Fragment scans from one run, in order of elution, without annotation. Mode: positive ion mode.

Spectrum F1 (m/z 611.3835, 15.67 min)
strong (>30%): 303.2348 275.1641 301.2150 257.2268 247.1708 285.2168 275.2331 149.0595 273.2208
medium (5-30%): 211.1501

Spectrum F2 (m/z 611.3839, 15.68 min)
strong (>30%): 275.1620 303.2340 301.2118 149.0572 275.2356 285.2183 293.1740 247.1766 273.2212
medium (5-30%): 201.1640

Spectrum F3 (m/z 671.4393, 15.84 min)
strong (>30%): 273.2190 301.2172 653.4415 317.2104 271.2075 654.4394 255.2098 319.2220
medium (5-30%): 289.2157 299.1992

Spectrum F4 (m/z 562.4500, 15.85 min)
strong (>30%): 562.4615
weak (<5%): 562.6741

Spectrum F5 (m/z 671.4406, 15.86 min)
strong (>30%): 671.4498 273.2209 653.4385 301.2141 317.2117 255.2108 271.2042
medium (5-30%): 319.2317 274.2263 289.2140

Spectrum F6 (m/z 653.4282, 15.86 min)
strong (>30%): 273.2200 301.2153 255.2105 319.2227
medium (5-30%): 289.2151 271.2043 317.2092 299.2005 274.2193 635.4410

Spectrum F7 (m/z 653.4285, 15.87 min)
strong (>30%): 273.2188 301.2164 317.2103 299.2007 271.2052 255.2092 289.2165
medium (5-30%): 635.4310 302.2235 335.2215

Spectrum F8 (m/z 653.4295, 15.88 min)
strong (>30%): 273.2204 301.2164 317.2130 271.2064 289.2162 299.2019 255.2102 319.2233 335.2239
medium (5-30%): 302.2238

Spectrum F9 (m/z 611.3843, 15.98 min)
strong (>30%): 301.2174 273.2207 275.1660 211.1481 255.2074 319.2294 293.1718
medium (5-30%): 229.1574 247.1665 302.2205

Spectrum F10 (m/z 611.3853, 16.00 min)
strong (>30%): 275.1652 273.2211 301.2162 319.2274 229.1589 255.2093 247.1701
medium (5-30%): 211.1492 201.1608 293.1799

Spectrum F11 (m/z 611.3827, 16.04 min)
strong (>30%): 301.2169 275.1645 273.2219 319.2263 255.2112 247.1692
medium (5-30%): 302.2174 201.1626 293.1756 229.1592

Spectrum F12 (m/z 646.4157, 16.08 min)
strong (>30%): 301.2135 273.2256 319.2267
medium (5-30%): 274.2231 255.2101 302.2222 320.2298 145.1024 131.0835 275.1693

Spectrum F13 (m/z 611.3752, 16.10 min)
strong (>30%): 301.2181 273.2225 275.1647 319.2268 255.2092 229.1575 293.1759
medium (5-30%): 247.1680 201.1619 302.2214

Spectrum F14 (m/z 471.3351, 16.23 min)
strong (>30%): 191.1805 219.1699 425.3458 201.1643 455.3470 409.3624 121.0999 203.1809 189.1623 187.1480

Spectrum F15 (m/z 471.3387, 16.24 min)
strong (>30%): 191.1799 201.1619 455.3468 426.3398 189.1631 409.3423 187.1489 203.1768 95.0845 425.3415

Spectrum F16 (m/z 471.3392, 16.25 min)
strong (>30%): 191.1796 425.3407 235.1654 189.1642 217.1636 135.1157 201.1663 219.1735 455.3773 177.1613

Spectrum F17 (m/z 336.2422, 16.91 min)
strong (>30%): 69.0699 105.0701 255.2099 95.0862 109.1016 199.1496 273.2218 81.0702 145.1018 133.1012

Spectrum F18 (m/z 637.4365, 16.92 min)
strong (>30%): 301.2173 273.2220 319.2279 255.2113
medium (5-30%): 302.2211 274.2267 245.2264 320.2343 256.2128 149.0961

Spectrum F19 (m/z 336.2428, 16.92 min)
strong (>30%): 69.0698 109.1011 105.0705 255.2122 131.0863 273.2227 133.1021 95.0856 107.0855 145.1017

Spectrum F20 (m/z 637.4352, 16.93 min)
strong (>30%): 301.2165 273.2222 319.2273
medium (5-30%): 255.2114 302.2188 274.2249 245.2268 320.2307 189.1629 256.2155

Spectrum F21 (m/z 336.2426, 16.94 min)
strong (>30%): 69.0699 105.0700 109.1007 133.1007 255.2122 131.0866 81.0700 91.0548 273.2211 95.0870

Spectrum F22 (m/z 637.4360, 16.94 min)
strong (>30%): 301.2172 273.2218 319.2275 255.2113
medium (5-30%): 302.2199 274.2254 245.2269 320.2310 189.0914 189.1639

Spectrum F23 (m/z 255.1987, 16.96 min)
strong (>30%): 143.0866 91.0542 129.0684 157.1037 105.0699 171.1178 145.1027 185.1309 117.0690 199.1461

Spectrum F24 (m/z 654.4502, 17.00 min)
strong (>30%): 301.2157 319.2284 336.2539 273.2202
medium (5-30%): 302.2200 320.2320 255.2118 337.2570 274.2210 635.4344

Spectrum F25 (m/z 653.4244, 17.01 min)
strong (>30%): 301.2148 319.2262 336.2523
medium (5-30%): 273.2214 302.2179 320.2307 255.2091 635.4224 337.2557 317.2072

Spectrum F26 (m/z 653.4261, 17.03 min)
strong (>30%): 301.2183 319.2299 336.2514 273.2215
medium (5-30%): 635.4355 302.2189 320.2357 299.2033 255.2136 123.1143

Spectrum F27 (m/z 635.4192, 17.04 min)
strong (>30%): 301.2162 273.2219 319.2278 255.2101
medium (5-30%): 635.4275 245.2257 302.2183 189.1618 320.2290 274.2226

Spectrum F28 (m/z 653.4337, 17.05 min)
strong (>30%): 301.2178 319.2280 273.2239 336.2550
medium (5-30%): 302.2195 635.4248 317.2097 320.2305 302.2612 255.2173

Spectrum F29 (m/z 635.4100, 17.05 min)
strong (>30%): 301.2172 273.2229 319.2291 255.2106
medium (5-30%): 245.2299 302.2151 274.2242 299.1989 149.1000 320.2289

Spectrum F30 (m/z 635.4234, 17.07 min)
strong (>30%): 301.2151 273.2215 319.2276 255.2131
medium (5-30%): 245.2285 199.1476 299.1979 302.2216 189.0914 320.2249

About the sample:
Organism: Eremophila reticulata
Acquired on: micrOTOF-Q II
Material: leaf extract
Setting: eremean
Phylogenetic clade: h11
Study: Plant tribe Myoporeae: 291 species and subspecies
